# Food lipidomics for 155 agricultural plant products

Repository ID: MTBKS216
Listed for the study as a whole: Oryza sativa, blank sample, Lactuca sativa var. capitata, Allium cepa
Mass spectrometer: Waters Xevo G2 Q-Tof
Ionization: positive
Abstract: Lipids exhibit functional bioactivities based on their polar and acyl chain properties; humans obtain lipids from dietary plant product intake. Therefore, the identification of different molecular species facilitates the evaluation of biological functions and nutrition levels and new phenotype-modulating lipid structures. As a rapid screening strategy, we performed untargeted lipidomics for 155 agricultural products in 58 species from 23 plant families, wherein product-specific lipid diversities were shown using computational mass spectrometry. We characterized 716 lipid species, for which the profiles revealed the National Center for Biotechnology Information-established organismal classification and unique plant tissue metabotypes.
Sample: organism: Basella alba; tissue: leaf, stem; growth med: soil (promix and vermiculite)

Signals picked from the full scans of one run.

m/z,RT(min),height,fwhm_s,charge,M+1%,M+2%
839.797,9.06,4.3e2,4,-,-,-
710.480,9.06,3.4e2,5,-,-,-
1033.876,9.06,3.2e2,8,-,-,-
410.384,9.07,1.7e3,11,-,-,-
1026.904,9.07,1.4e3,7,1,90,-
864.809,9.07,1.1e3,7,1,52,-
183.146,9.07,8.0e2,3,-,-,-
908.793,9.07,7.9e2,3,-,-,-
427.373,9.07,5.2e2,6,-,-,-
114.089,9.07,4.8e2,5,-,-,-
713.489,9.07,4.2e2,16,-,-,-
894.513,9.07,4.1e2,3,-,-,-
956.842,9.07,4.0e2,3,-,-,-
831.780,9.07,3.1e2,5,-,-,-
1018.916,9.08,5.6e2,3,-,-,-
708.652,9.08,4.7e2,4,-,-,-
906.859,9.08,4.3e2,4,-,-,-
693.438,9.08,3.5e2,4,-,-,-
824.767,9.08,3.4e2,5,-,-,-
683.648,9.08,3.1e2,3,-,-,-
898.719,9.09,3.8e2,7,-,-,-
738.706,9.10,6.5e2,4,-,-,-
786.602,9.10,3.4e2,3,-,-,-
190.959,9.11,8.1e2,21,-,-,-
171.146,9.11,6.3e2,3,-,-,-
689.494,9.11,5.2e2,4,-,-,-
392.279,9.11,3.5e2,2,-,-,-
907.797,9.11,3.3e2,4,-,-,-
1022.891,9.11,1.6e3,4,-,-,-
1150.983,9.11,7.6e2,2,1,66,-
1024.881,9.11,5.8e2,1,-,-,-
301.219,9.11,4.6e2,3,-,-,-
1151.961,9.11,4.3e2,3,-,-,-
782.552,9.11,3.9e2,2,-,-,-
715.509,9.11,3.4e2,3,-,-,-
1031.861,9.11,3.3e2,4,-,-,-
933.772,9.11,3.1e2,4,-,-,-
537.438,9.11,7.6e2,2,-,-,-
155.116,9.11,5.4e2,6,-,-,-
1063.902,9.11,5.0e2,1,-,-,-
892.552,9.11,3.2e2,3,-,-,-
944.877,9.12,1.3e3,2,-,-,-
852.789,9.12,7.9e2,2,-,-,-
125.107,9.12,6.9e2,21,-,-,-
838.774,9.12,4.9e2,4,-,-,-
758.568,9.12,4.2e2,12,-,-,-
790.730,9.12,3.5e2,2,-,-,-
706.650,9.12,1.0e3,3,-,-,-
1064.944,9.12,3.7e2,4,-,-,-
338.340,9.12,3.7e2,4,-,-,-
716.521,9.13,4.9e2,2,-,-,-
865.797,9.13,4.8e2,2,-,-,-
1024.880,9.13,3.3e2,6,-,-,-
170.130,9.13,1.3e3,8,-,-,-
890.813,9.13,8.1e2,2,-,-,-
872.557,9.13,6.5e2,1,-,-,-
695.461,9.13,4.9e2,1,-,-,-
279.161,9.13,4.5e2,3,-,-,-
894.541,9.14,6.0e2,3,-,-,-
1065.932,9.14,3.6e2,2,-,-,-
114.092,9.14,7.1e2,7,-,-,-
171.149,9.14,5.2e2,3,-,-,-
760.593,9.14,5.2e2,4,-,-,-
759.572,9.14,4.6e2,3,-,-,-
1027.881,9.14,4.3e2,2,-,-,-
782.567,9.14,4.1e2,2,-,-,-
536.433,9.15,1.2e3,5,-,-,-
933.790,9.15,6.5e2,6,-,-,-
151.122,9.15,5.7e2,2,-,-,-
158.152,9.15,5.1e2,4,-,-,-
1152.005,9.15,3.7e2,2,-,-,-
973.885,9.15,3.2e2,2,-,-,-
575.507,9.15,3.4e2,2,-,-,-
706.659,9.15,7.6e2,3,1,52,-
190.956,9.15,5.9e2,3,-,-,-
734.684,9.15,3.6e2,2,-,-,-
824.755,9.15,3.1e2,5,-,-,-
890.823,9.16,8.7e2,4,1,67,-
207.163,9.16,4.5e2,4,-,-,-
149.023,9.16,9.1e2,36,-,-,-
188.956,9.16,8.9e2,3,-,-,-
998.946,9.16,4.3e2,6,-,-,-
710.459,9.16,4.0e2,2,-,-,-
748.696,9.16,3.1e2,2,-,-,-
691.492,9.17,4.4e2,7,-,-,-
155.107,9.17,3.8e2,3,-,-,-
784.580,9.17,3.4e2,4,-,-,-
711.452,9.17,3.1e2,2,-,-,-
969.862,9.17,1.3e3,5,-,-,-
712.499,9.17,8.8e2,3,-,-,-
957.858,9.17,7.6e2,1,-,-,-
537.446,9.17,3.5e2,3,-,-,-
954.873,9.18,1.0e3,3,-,-,-
956.868,9.18,9.4e2,4,-,-,-
893.561,9.18,6.0e2,3,-,-,-
142.120,9.18,4.8e2,3,-,-,-
139.122,9.18,4.0e2,10,-,-,-
1026.912,9.18,4.0e2,3,-,-,-
954.840,9.18,1.5e3,2,-,-,-
706.649,9.18,7.6e2,5,1,71,-
1044.906,9.18,5.8e2,3,-,-,-
894.553,9.18,4.6e2,10,-,-,-
734.673,9.18,3.3e2,5,-,-,-
114.087,9.19,5.1e2,6,-,-,-
691.529,9.19,3.8e2,8,-,-,-
693.444,9.19,3.4e2,5,-,-,-
301.210,9.19,3.1e2,4,-,-,-
1357.256,9.20,9.8e2,4,-,-,-
536.423,9.20,7.6e2,5,-,-,-
427.377,9.20,5.2e2,9,-,-,-
1350.356,9.20,4.7e2,8,1,111,-
142.126,9.20,4.4e2,5,-,-,-
671.459,9.20,4.0e2,10,-,-,-
255.210,9.20,3.7e2,4,-,-,-
693.634,9.21,1.6e3,6,-,-,-
690.503,9.21,1.1e3,21,-,-,-
170.130,9.21,1.0e3,8,-,-,-
675.602,9.21,8.0e2,5,1,64,-
681.633,9.21,6.5e2,7,-,-,-
1352.367,9.21,6.4e2,6,1,116,53
299.270,9.21,5.4e2,6,-,-,-
738.708,9.22,1.4e3,6,1,35,-
714.505,9.22,8.5e2,12,-,-,-
247.243,9.22,8.2e2,7,-,-,-
716.520,9.22,6.6e2,12,-,-,-
1347.267,9.22,5.7e2,3,1,111,-
895.541,9.22,4.6e2,6,-,-,-
203.181,9.22,4.5e2,5,-,-,-
191.183,9.22,3.8e2,5,-,-,-
396.365,9.22,3.7e2,4,-,-,-
850.772,9.22,3.3e2,6,-,-,-
683.658,9.23,1.3e3,5,-,-,-
893.548,9.23,8.0e2,6,-,-,-
395.365,9.23,7.5e2,9,-,-,-
691.516,9.23,6.8e2,5,-,-,-
129.103,9.23,5.8e2,7,-,-,-
684.651,9.23,5.6e2,3,-,-,-
1358.253,9.23,5.0e2,5,1,45,-
710.470,9.23,4.7e2,10,-,-,-
338.340,9.23,4.4e2,3,-,-,-
155.109,9.23,4.0e2,3,-,-,-
575.514,9.23,3.6e2,6,-,-,-
691.639,9.24,9.9e2,6,-,-,-
708.662,9.24,8.6e2,5,-,-,-
680.629,9.24,7.0e2,9,-,-,-
190.961,9.24,6.6e2,10,-,-,-
689.513,9.24,5.3e2,3,-,-,-
129.108,9.24,4.2e2,9,-,-,-
758.571,9.24,4.0e2,3,1,77,-
163.146,9.24,3.9e2,5,-,-,-
135.117,9.24,3.8e2,5,-,-,-
854.816,9.24,3.3e2,5,-,-,-
711.678,9.24,3.1e2,4,-,-,-
259.240,9.26,5.8e2,6,-,-,-
139.125,9.26,5.7e2,8,-,-,-
151.124,9.26,5.7e2,9,-,-,-
848.751,9.26,4.8e2,4,-,-,-
167.035,9.26,4.4e2,7,-,-,-
217.196,9.26,3.2e2,6,-,-,-
688.484,9.27,1.4e3,13,-,-,-
713.478,9.27,5.0e2,7,-,-,-
183.154,9.27,4.9e2,5,-,-,-
177.167,9.27,4.1e2,6,-,-,-
916.837,9.27,4.1e2,7,-,-,-
217.200,9.27,3.8e2,6,-,-,-
1022.863,9.28,6.0e2,7,-,-,-
155.116,9.28,4.6e2,6,-,-,-
782.567,9.28,4.2e2,7,-,-,-
1033.858,9.29,1.7e3,6,-,-,-
877.783,9.29,3.5e2,5,-,-,-
748.605,9.29,3.3e2,5,-,-,-
784.579,9.30,7.1e2,4,-,-,-
894.525,9.30,5.8e2,3,-,-,-
155.120,9.30,4.2e2,14,-,-,-
758.548,9.30,4.2e2,6,-,-,-
1004.848,9.30,3.8e2,7,-,-,-
667.596,9.30,3.7e2,9,-,-,-
872.573,9.31,1.1e3,13,-,-,-
149.025,9.31,9.1e2,17,-,-,-
831.702,9.31,8.5e2,5,-,-,-
832.720,9.31,6.6e2,6,-,-,-
689.475,9.31,4.9e2,8,-,-,-
707.653,9.31,4.9e2,4,-,-,-
883.776,9.32,5.8e2,6,-,-,-
922.855,9.32,4.7e2,6,-,-,-
892.827,9.32,4.5e2,6,-,-,-
1012.890,9.33,1.6e3,3,-,-,-
712.487,9.33,8.7e2,4,-,-,-
1013.906,9.33,7.5e2,6,-,-,-
1034.906,9.33,6.0e2,8,-,-,-
956.868,9.33,6.0e2,3,-,-,-
695.462,9.33,4.2e2,8,-,-,-
922.872,9.33,4.0e2,3,-,-,-
118.088,9.33,3.6e2,6,-,-,-
188.961,9.34,6.5e2,8,-,-,-
899.738,9.34,4.5e2,10,-,-,-
427.369,9.34,4.1e2,7,-,-,-
866.793,9.34,3.4e2,8,-,-,-
706.640,9.35,8.1e2,6,-,-,-
689.486,9.35,4.1e2,5,-,-,-
786.586,9.35,3.8e2,4,-,-,-
978.868,9.35,3.3e2,8,-,-,-
1022.904,9.35,3.3e2,8,-,-,-
149.932,9.37,1.0e3,12,-,-,-
1020.906,9.37,8.6e2,6,-,-,-
1021.871,9.37,7.0e2,6,-,-,-
758.563,9.37,5.5e2,9,-,-,-
707.661,9.37,3.3e2,4,-,-,-
1034.875,9.38,1.2e3,2,-,-,-
677.602,9.38,6.0e2,4,-,-,-
847.826,9.38,4.6e2,5,-,-,-
948.880,9.39,1.1e3,4,-,-,-
996.887,9.39,4.9e2,8,-,-,-
925.758,9.39,4.6e2,7,-,-,-
918.847,9.39,4.3e2,4,-,-,-
678.625,9.39,4.0e2,6,-,-,-
909.778,9.40,1.5e3,4,1,32,-
397.379,9.40,1.4e3,9,-,-,-
894.539,9.40,5.5e2,6,1,68,-
712.496,9.40,5.1e2,5,-,-,-
207.160,9.40,4.8e2,8,-,-,-
1021.926,9.40,3.6e2,4,-,-,-
907.651,9.40,3.2e2,7,-,-,-
537.442,9.40,1.1e3,4,-,-,-
861.821,9.40,8.1e2,7,-,-,-
708.651,9.40,5.9e2,6,-,-,-
720.662,9.40,5.0e2,5,-,-,-
427.373,9.40,4.4e2,2,-,-,-
546.512,9.41,8.7e2,8,-,-,-
859.799,9.41,7.8e2,2,-,-,-
188.955,9.41,7.7e2,4,-,-,-
1033.879,9.41,6.8e2,5,-,-,-
925.743,9.41,5.9e2,3,-,-,-
301.214,9.41,4.4e2,2,-,-,-
909.646,9.42,6.4e2,6,1,44,-
934.851,9.42,4.5e2,7,-,-,-
973.874,9.42,4.4e2,5,-,-,-
948.844,9.42,4.0e2,5,-,-,-
1154.001,9.42,3.5e2,3,-,-,-
860.809,9.43,1.1e3,7,-,-,-
735.679,9.43,4.0e2,4,-,-,-
395.372,9.43,4.0e2,6,-,-,-
880.815,9.43,3.1e2,4,-,-,-
860.794,9.44,1.3e3,4,-,-,-
872.571,9.44,8.9e2,7,-,-,-
203.182,9.44,6.7e2,3,-,-,-
156.136,9.44,4.5e2,3,-,-,-
714.488,9.45,7.9e2,3,-,-,-
395.367,9.45,4.8e2,8,-,-,-
722.687,9.45,3.5e2,4,-,-,-
410.383,9.46,1.1e3,8,1,19,-
894.556,9.46,7.0e2,2,-,-,-
536.431,9.46,6.9e2,4,-,-,-
910.793,9.46,4.9e2,2,-,-,-
1046.929,9.46,3.9e2,5,-,-,-
824.737,9.46,3.4e2,5,-,-,-
1001.906,9.46,3.3e2,2,-,-,-
396.370,9.46,3.2e2,3,-,-,-
205.196,9.47,1.3e3,5,-,-,-
933.870,9.47,9.3e2,6,1,50,-
139.123,9.47,4.9e2,5,-,-,-
688.504,9.47,4.1e2,3,-,-,-
167.037,9.47,4.0e2,4,-,-,-
689.506,9.47,3.4e2,4,-,-,-
784.552,9.47,3.2e2,5,-,-,-
688.478,9.47,1.1e3,4,-,-,-
893.547,9.47,7.7e2,7,-,-,-
695.653,9.48,1.1e3,2,-,-,-
714.510,9.48,5.4e2,5,-,-,-
1020.952,9.48,4.8e2,4,-,-,-
1020.899,9.48,3.9e2,1,-,-,-
392.279,9.48,3.7e2,3,-,-,-
782.564,9.48,3.2e2,2,-,-,-
748.679,9.48,3.1e2,3,-,-,-
199.169,9.48,5.8e2,5,-,-,-
279.159,9.48,5.0e2,4,-,-,-
129.108,9.48,4.2e2,1,-,-,-
935.781,9.49,5.1e2,2,-,-,-
947.843,9.49,4.6e2,2,-,-,-
142.124,9.49,4.2e2,8,-,-,-
971.866,9.49,1.3e3,3,-,-,-
712.479,9.49,8.5e2,3,-,-,-
872.804,9.49,7.9e2,3,-,-,-
692.515,9.49,6.9e2,1,-,-,-
871.793,9.49,5.5e2,3,-,-,-
846.774,9.49,4.7e2,1,-,-,-
766.739,9.49,4.6e2,2,-,-,-
974.877,9.49,9.1e2,5,-,-,-
1060.838,9.49,3.8e2,1,-,-,-
908.528,9.49,3.5e2,2,-,-,-
715.493,9.49,3.3e2,2,-,-,-
759.572,9.50,7.3e2,1,-,-,-
846.802,9.50,4.5e2,2,-,-,-
833.787,9.50,4.4e2,1,-,-,-
575.496,9.50,3.2e2,2,-,-,-
391.278,9.50,1.4e3,2,1,25,-
1180.012,9.50,9.4e2,2,-,-,-
919.836,9.50,8.7e2,2,-,-,-
691.508,9.50,6.4e2,2,-,-,-
957.862,9.50,5.8e2,5,-,-,-
1061.835,9.50,4.1e2,2,1,61,-
981.859,9.51,6.8e2,4,-,-,-
694.636,9.51,5.6e2,1,-,-,-
129.101,9.51,4.9e2,3,-,-,-
205.198,9.51,4.8e2,4,-,-,-
1046.943,9.51,4.1e2,2,-,-,-
1052.904,9.51,3.8e2,2,-,-,-
171.150,9.52,6.7e2,7,-,-,-
207.158,9.52,5.6e2,2,-,-,-
673.473,9.52,4.4e2,3,-,-,-
959.893,9.52,4.2e2,2,-,-,-
1002.886,9.52,3.8e2,2,-,-,-
1053.893,9.52,3.5e2,2,-,-,-
691.517,9.52,3.3e2,3,-,-,-
958.873,9.52,1.0e3,3,-,-,-
169.132,9.53,1.3e3,2,-,-,-
973.890,9.53,1.2e3,5,-,-,-
933.863,9.53,6.9e2,2,-,-,-
689.483,9.53,6.4e2,2,-,-,-
980.858,9.53,5.6e2,4,-,-,-
824.727,9.53,4.4e2,2,-,-,-
1046.928,9.53,3.8e2,3,-,-,-
895.546,9.53,3.6e2,4,-,-,-
956.850,9.53,1.1e3,3,-,-,-
547.509,9.53,5.8e2,2,-,-,-
155.121,9.53,5.4e2,2,-,-,-
1061.857,9.53,4.9e2,2,-,-,-
719.467,9.53,3.9e2,1,-,-,-
279.152,9.53,3.8e2,2,-,-,-
892.811,9.53,3.4e2,2,-,-,-
872.560,9.53,7.4e2,2,-,-,-
410.389,9.53,6.9e2,2,-,-,-
205.192,9.53,5.7e2,1,-,-,-
888.809,9.53,5.7e2,4,-,-,-
716.509,9.53,4.1e2,3,-,-,-
693.449,9.53,4.0e2,1,-,-,-
1179.001,9.53,3.4e2,3,1,84,-
934.881,9.53,3.1e2,3,-,-,-
831.768,9.54,8.6e2,1,-,-,-
907.626,9.54,6.7e2,2,1,56,-
199.172,9.54,3.7e2,2,-,-,-
338.340,9.54,3.7e2,4,-,-,-
716.523,9.54,3.5e2,4,-,-,-
861.824,9.54,1.1e3,5,-,-,-
823.722,9.54,5.3e2,4,-,-,-
894.519,9.54,4.9e2,2,-,-,-
905.809,9.55,4.7e2,2,-,-,-
946.897,9.55,4.0e2,1,-,-,-
909.640,9.55,8.5e2,2,-,-,-
114.089,9.55,7.0e2,2,-,-,-
1426.377,9.55,5.5e2,6,-,-,-
824.738,9.55,3.4e2,2,-,-,-
170.130,9.56,1.4e3,19,-,-,-
392.290,9.56,6.1e2,2,-,-,-
207.162,9.56,3.9e2,3,-,-,-
714.491,9.56,6.3e2,2,-,-,-
958.879,9.56,4.8e2,2,-,-,-
691.497,9.56,4.2e2,4,-,-,-
871.571,9.57,1.6e3,5,-,-,-
1425.387,9.57,6.9e2,3,1,73,-
279.160,9.57,5.7e2,2,-,-,-
889.812,9.57,4.6e2,2,-,-,-
862.828,9.57,3.9e2,2,-,-,-
688.488,9.57,1.3e3,13,1,31,-
536.434,9.57,1.1e3,15,-,-,-
907.639,9.57,5.9e2,3,-,-,-
1428.376,9.57,5.3e2,2,-,-,-
137.109,9.57,4.7e2,1,-,-,-
301.222,9.57,4.2e2,2,-,-,-
155.119,9.57,6.5e2,3,-,-,-
846.816,9.57,5.7e2,2,-,-,-
968.879,9.57,3.4e2,3,-,-,-
872.574,9.58,8.8e2,3,-,-,-
207.165,9.58,3.6e2,3,-,-,-
147.933,9.58,1.2e3,8,-,-,-
819.780,9.58,1.1e3,5,-,-,-
183.148,9.58,8.5e2,5,-,-,-
151.122,9.58,6.4e2,2,-,-,-
156.139,9.58,5.4e2,5,-,-,-
338.342,9.58,4.3e2,2,-,-,-
111.093,9.59,1.3e3,41,-,-,-
188.958,9.59,9.7e2,20,-,-,-
846.796,9.59,6.4e2,3,-,-,-
128.112,9.59,4.5e2,2,-,-,-
301.212,9.59,4.5e2,2,-,-,-
718.531,9.59,5.9e2,2,-,-,-
125.105,9.60,8.2e2,3,-,-,-
862.825,9.60,3.3e2,3,-,-,-
972.865,9.60,5.4e2,4,-,-,-
716.501,9.60,5.0e2,2,-,-,-
861.788,9.60,4.0e2,2,-,-,-
873.587,9.60,3.4e2,4,-,-,-
391.286,9.61,1.6e3,2,-,-,-
820.786,9.61,4.0e2,2,-,-,-
129.105,9.61,5.5e2,6,-,-,-
155.117,9.61,4.9e2,3,-,-,-
894.535,9.61,4.8e2,3,-,-,-
199.176,9.61,3.4e2,3,-,-,-
690.514,9.62,7.0e2,3,-,-,-
170.155,9.62,3.6e2,1,-,-,-
